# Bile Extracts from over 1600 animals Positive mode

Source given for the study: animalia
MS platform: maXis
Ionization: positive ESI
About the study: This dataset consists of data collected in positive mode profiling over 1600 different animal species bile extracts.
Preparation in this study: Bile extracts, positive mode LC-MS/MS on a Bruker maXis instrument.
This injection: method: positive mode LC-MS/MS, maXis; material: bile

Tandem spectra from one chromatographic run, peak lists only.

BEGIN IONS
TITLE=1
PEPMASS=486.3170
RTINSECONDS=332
125.003 48
133.106 21
135.124 24
163.153 25
167.110 17
184.075 391
185.069 58
186.080 68
187.142 52
189.165 45
191.144 29
203.138 29
203.185 19
209.130 18
213.167 18
215.187 23
226.164 21
227.123 16
233.122 17
300.266 17
319.226 27
323.216 21
337.187 21
337.239 37
338.260 21
412.282 87
413.273 43
452.275 20
465.241 16
470.291 43
483.332 18
484.304 110
486.317 999
END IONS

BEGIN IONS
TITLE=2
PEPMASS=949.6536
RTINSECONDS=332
104.111 325
184.072 599
185.076 54
189.158 77
234.202 55
414.291 51
441.329 55
445.227 55
457.241 58
467.313 87
474.315 63
476.309 89
481.239 115
482.274 58
482.317 150
483.321 63
484.289 121
484.314 139
486.319 999
487.322 269
488.271 76
488.312 60
489.196 55
489.299 60
494.322 174
495.259 60
495.318 66
495.358 59
504.297 101
516.309 167
540.299 147
541.312 74
542.266 68
542.326 164
543.306 66
641.368 99
END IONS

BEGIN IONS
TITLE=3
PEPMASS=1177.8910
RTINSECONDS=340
339.267 51
357.277 999
358.281 264
375.287 219
376.291 54
785.592 138
786.596 79
END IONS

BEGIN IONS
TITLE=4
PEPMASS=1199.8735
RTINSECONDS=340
415.280 999
416.284 259
433.290 146
434.295 40
807.576 165
808.577 95
END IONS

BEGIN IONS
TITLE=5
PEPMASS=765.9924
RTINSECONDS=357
104.110 584
105.116 57
146.985 58
184.076 921
185.079 93
186.073 52
313.262 42
459.252 459
460.250 87
478.335 60
485.265 64
486.268 46
496.337 291
497.344 80
510.353 45
518.208 49
518.320 999
519.322 271
520.335 65
522.358 163
523.362 58
544.341 173
762.618 53
END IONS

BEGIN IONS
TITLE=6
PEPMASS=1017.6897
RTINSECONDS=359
104.111 204
184.075 999
459.251 181
460.253 62
496.339 565
497.336 131
518.322 491
519.322 205
520.341 63
522.352 322
523.355 93
544.340 95
1017.694 43
END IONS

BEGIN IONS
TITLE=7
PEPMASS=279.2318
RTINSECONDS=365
95.091 195
104.111 581
105.080 46
105.116 82
109.101 57
121.107 53
124.992 88
131.009 93
131.086 47
133.101 53
135.117 90
136.126 48
136.933 101
139.035 73
145.106 70
149.014 135
149.137 50
154.951 84
162.949 188
167.027 161
172.957 233
173.134 67
180.954 99
184.075 999
190.924 63
190.962 304
192.958 52
198.969 338
210.969 87
214.965 50
216.977 436
226.016 57
228.980 297
233.135 72
246.989 55
258.043 55
END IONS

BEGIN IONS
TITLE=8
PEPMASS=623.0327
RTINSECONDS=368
125.991 41
245.941 51
269.942 56
287.953 72
288.929 46
289.940 68
290.935 46
291.940 53
311.950 53
329.959 47
331.954 96
333.949 42
349.953 43
351.960 96
352.944 50
353.956 50
373.971 69
393.969 241
394.975 41
395.964 57
413.974 161
415.973 178
455.986 213
457.982 93
475.994 233
477.989 390
478.993 71
540.005 999
541.006 124
558.014 337
559.023 43
623.032 934
END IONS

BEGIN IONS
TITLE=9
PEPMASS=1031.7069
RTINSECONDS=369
104.110 410
184.075 611
258.112 45
459.243 86
473.268 150
504.342 89
508.376 65
510.246 70
510.355 999
511.357 254
512.357 81
518.319 136
520.330 49
522.355 962
523.363 274
524.362 71
532.334 318
533.340 94
544.331 72
1031.708 135
END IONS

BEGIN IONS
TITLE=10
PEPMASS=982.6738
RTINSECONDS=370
104.110 228
471.290 47
473.264 316
474.269 90
518.327 40
530.356 75
531.359 63
532.335 999
533.339 302
534.342 65
END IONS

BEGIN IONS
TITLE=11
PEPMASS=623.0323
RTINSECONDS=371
269.939 56
287.950 59
289.943 65
290.926 52
311.950 49
329.960 43
331.953 129
351.962 71
352.944 49
353.951 45
373.965 58
393.967 227
395.970 41
413.973 161
415.971 174
455.989 208
457.988 61
475.994 199
477.989 399
478.983 51
540.005 999
540.999 109
558.017 310
559.012 45
623.032 845
END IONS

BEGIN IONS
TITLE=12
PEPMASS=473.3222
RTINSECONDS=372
109.105 55
123.123 58
137.046 263
145.105 60
147.122 54
149.144 47
159.123 83
161.136 63
163.143 52
173.137 54
175.151 55
178.169 48
187.103 50
189.119 56
199.041 50
201.160 107
203.183 86
213.166 68
215.180 62
216.178 45
219.176 77
227.182 57
233.162 59
266.277 46
271.206 68
323.259 56
409.248 57
415.260 85
421.314 63
425.343 61
426.336 48
433.270 124
458.331 46
471.301 45
471.349 215
473.317 999
END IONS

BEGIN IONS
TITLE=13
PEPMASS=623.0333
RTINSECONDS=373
125.994 40
233.192 92
245.937 41
269.937 70
277.213 75
289.946 80
290.930 46
291.943 84
329.954 49
331.956 143
333.940 50
351.958 76
352.946 42
353.954 73
393.973 241
411.982 50
413.978 214
415.970 191
455.988 241
457.967 66
475.992 333
477.987 379
478.995 62
540.009 999
541.007 181
558.022 402
559.018 73
623.029 957
END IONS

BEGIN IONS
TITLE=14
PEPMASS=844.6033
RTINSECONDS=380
146.983 385
341.301 196
342.308 55
487.278 843
488.280 249
489.280 59
546.351 999
547.353 236
548.353 57
END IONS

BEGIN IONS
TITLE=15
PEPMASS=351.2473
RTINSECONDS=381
96.064 27
111.078 27
125.074 24
149.012 23
184.072 43
349.180 32
349.234 117
349.283 24
351.248 999
END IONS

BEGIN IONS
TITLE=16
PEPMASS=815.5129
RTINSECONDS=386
133.089 6
184.074 10
291.231 5
815.513 999
END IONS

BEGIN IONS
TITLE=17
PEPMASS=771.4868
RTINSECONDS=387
184.074 19
771.487 999
END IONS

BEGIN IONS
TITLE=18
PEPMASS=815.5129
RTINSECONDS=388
133.089 6
184.076 13
815.514 999
END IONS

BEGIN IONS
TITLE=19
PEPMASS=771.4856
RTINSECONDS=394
184.075 487
185.076 31
375.252 25
771.484 999
END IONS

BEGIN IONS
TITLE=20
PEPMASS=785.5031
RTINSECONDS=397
146.983 89
184.075 962
185.079 60
785.502 999
END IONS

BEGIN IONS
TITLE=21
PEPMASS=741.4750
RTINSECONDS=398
184.074 114
185.075 6
603.533 11
741.475 999
END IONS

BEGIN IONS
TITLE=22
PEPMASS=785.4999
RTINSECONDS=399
146.985 58
184.074 759
185.078 44
785.501 999
END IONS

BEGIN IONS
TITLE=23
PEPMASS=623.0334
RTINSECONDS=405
176.992 52
184.074 96
203.055 46
265.008 105
269.940 54
283.016 255
287.953 79
289.945 45
290.923 81
329.962 45
331.954 154
332.946 44
333.948 46
341.302 157
342.310 45
351.959 84
352.945 41
353.945 55
373.958 47
393.973 221
395.969 58
413.934 45
413.975 150
415.973 185
443.248 134
455.983 165
457.988 82
475.990 244
477.985 424
478.993 44
539.904 43
540.007 999
540.950 45
541.005 121
558.020 359
623.031 921
END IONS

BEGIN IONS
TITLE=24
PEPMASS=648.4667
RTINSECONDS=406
121.068 95
121.104 49
124.999 56
133.088 220
134.079 51
147.081 54
149.098 64
165.097 87
177.122 122
184.046 116
184.076 999
186.086 71
193.121 61
209.076 46
209.121 68
219.196 44
222.147 55
239.167 46
261.222 247
262.200 65
286.980 175
305.242 270
306.240 100
337.096 49
349.282 94
397.153 43
447.258 41
465.212 110
465.235 159
466.237 81
469.364 82
631.458 48
645.298 55
END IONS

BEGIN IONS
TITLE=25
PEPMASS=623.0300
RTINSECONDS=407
245.935 43
265.013 83
283.019 139
287.948 44
288.935 48
289.942 69
290.927 40
291.936 40
331.952 104
341.302 143
351.951 101
353.956 53
373.961 47
393.967 153
395.967 45
413.980 151
415.973 127
443.253 90
455.980 124
456.984 42
457.981 53
475.989 201
477.989 422
478.983 44
540.006 932
541.012 133
557.918 42
558.021 357
559.011 61
602.029 67
623.031 999
END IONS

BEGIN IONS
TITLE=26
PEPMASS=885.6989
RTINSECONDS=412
177.166 999
178.169 128
184.077 55
189.166 148
191.184 150
203.180 202
235.174 52
249.185 70
250.191 42
379.333 131
397.347 66
425.342 232
426.342 49
END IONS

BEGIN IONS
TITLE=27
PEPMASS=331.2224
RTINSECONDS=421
105.074 35
107.091 50
109.108 50
119.086 108
129.080 63
143.079 54
155.093 49
175.051 43
187.115 48
189.172 33
214.125 32
248.910 32
255.952 41
279.029 40
331.220 999
END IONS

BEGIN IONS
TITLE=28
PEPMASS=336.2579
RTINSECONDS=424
119.087 489
171.125 489
190.153 545
217.044 510
311.184 922
329.114 503
336.254 999
END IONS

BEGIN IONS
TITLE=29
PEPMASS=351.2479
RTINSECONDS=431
184.074 181
221.115 999
222.118 121
264.273 46
END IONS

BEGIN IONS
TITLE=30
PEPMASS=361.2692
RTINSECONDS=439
123.122 47
129.072 57
146.076 50
159.118 59
184.079 72
185.133 73
205.129 48
249.145 71
250.254 50
264.266 79
301.060 47
301.140 57
319.215 61
338.210 64
359.255 77
361.270 999
END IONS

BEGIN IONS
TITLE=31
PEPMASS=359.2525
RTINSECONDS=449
145.136 24
164.008 25
184.069 28
195.126 28
244.107 24
317.151 46
317.199 214
318.208 99
319.206 24
343.270 24
359.251 999
END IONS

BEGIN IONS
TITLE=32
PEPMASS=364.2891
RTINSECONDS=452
161.130 197
184.073 591
185.131 194
321.239 263
362.267 197
364.284 999
END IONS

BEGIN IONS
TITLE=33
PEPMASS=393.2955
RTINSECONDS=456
225.115 5
237.117 5
237.143 6
327.227 18
333.245 7
351.189 18
351.250 110
352.252 23
361.260 11
391.268 12
393.294 999
END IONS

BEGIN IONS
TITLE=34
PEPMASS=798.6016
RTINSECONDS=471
146.985 124
184.074 999
625.513 57
626.525 44
749.498 63
782.571 88
783.570 42
786.599 103
END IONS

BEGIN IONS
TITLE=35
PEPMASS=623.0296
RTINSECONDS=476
125.995 68
204.970 61
247.929 48
269.937 92
287.926 67
289.950 47
290.927 73
291.940 68
329.951 54
331.962 149
333.946 71
351.938 110
353.947 58
371.975 62
373.960 65
393.964 330
395.973 65
411.984 52
413.983 165
414.956 47
415.946 53
415.980 155
455.988 225
457.993 114
475.921 62
475.991 290
477.991 484
478.980 53
479.015 41
539.906 82
540.006 860
541.007 150
557.944 65
558.017 314
559.003 58
623.028 999
END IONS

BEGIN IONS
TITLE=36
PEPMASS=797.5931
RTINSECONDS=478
146.982 148
184.074 999
625.491 59
749.512 88
782.569 76
783.568 40
786.602 101
END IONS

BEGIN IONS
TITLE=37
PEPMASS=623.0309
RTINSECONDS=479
243.941 62
245.942 42
267.936 84
269.941 64
274.933 54
287.937 45
288.932 42
289.944 57
292.930 65
311.940 45
329.953 58
331.957 147
349.966 77
351.954 59
352.960 43
353.948 64
373.968 58
393.974 295
395.968 58
413.973 232
414.956 56
415.969 215
416.950 71
455.990 167
475.917 44
475.993 356
476.998 49
477.878 48
477.993 547
478.972 55
540.002 999
541.003 165
557.943 61
558.016 353
559.012 49
623.031 997
END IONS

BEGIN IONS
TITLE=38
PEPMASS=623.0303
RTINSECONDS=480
125.994 80
247.931 51
287.945 51
288.931 53
289.948 60
291.945 61
331.933 87
331.959 139
333.954 95
351.962 111
352.945 50
353.959 89
393.969 237
395.972 77
413.981 140
415.969 172
416.963 72
455.987 165
457.982 87
475.989 225
477.987 339
478.973 45
494.014 41
540.006 999
541.018 73
558.020 261
559.011 52
623.034 973
END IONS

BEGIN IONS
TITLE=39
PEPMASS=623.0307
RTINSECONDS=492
158.966 44
204.975 73
221.010 60
247.931 48
248.970 43
270.978 40
289.941 58
290.917 42
292.936 54
329.960 52
331.919 41
331.954 136
332.957 39
336.955 40
351.927 40
351.968 45
353.953 48
393.916 45
393.964 243
411.963 55
413.973 103
415.977 126
449.331 72
455.984 167
457.978 50
475.992 195
476.962 39
477.991 290
478.939 42
478.975 58
538.022 43
539.873 46
540.007 887
541.005 109
558.016 266
623.033 999
END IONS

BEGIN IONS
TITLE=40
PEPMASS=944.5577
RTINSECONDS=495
146.983 607
147.990 48
155.070 45
164.991 68
184.071 55
200.965 42
226.954 51
344.965 56
465.192 50
465.244 52
575.906 46
603.541 180
604.541 107
625.514 547
626.505 172
749.343 46
749.441 150
749.505 459
750.380 59
750.471 134
750.525 134
751.476 73
751.510 83
806.577 54
808.337 70
808.402 68
808.581 999
809.466 84
809.591 481
810.581 172
941.584 77
941.641 143
942.669 75
END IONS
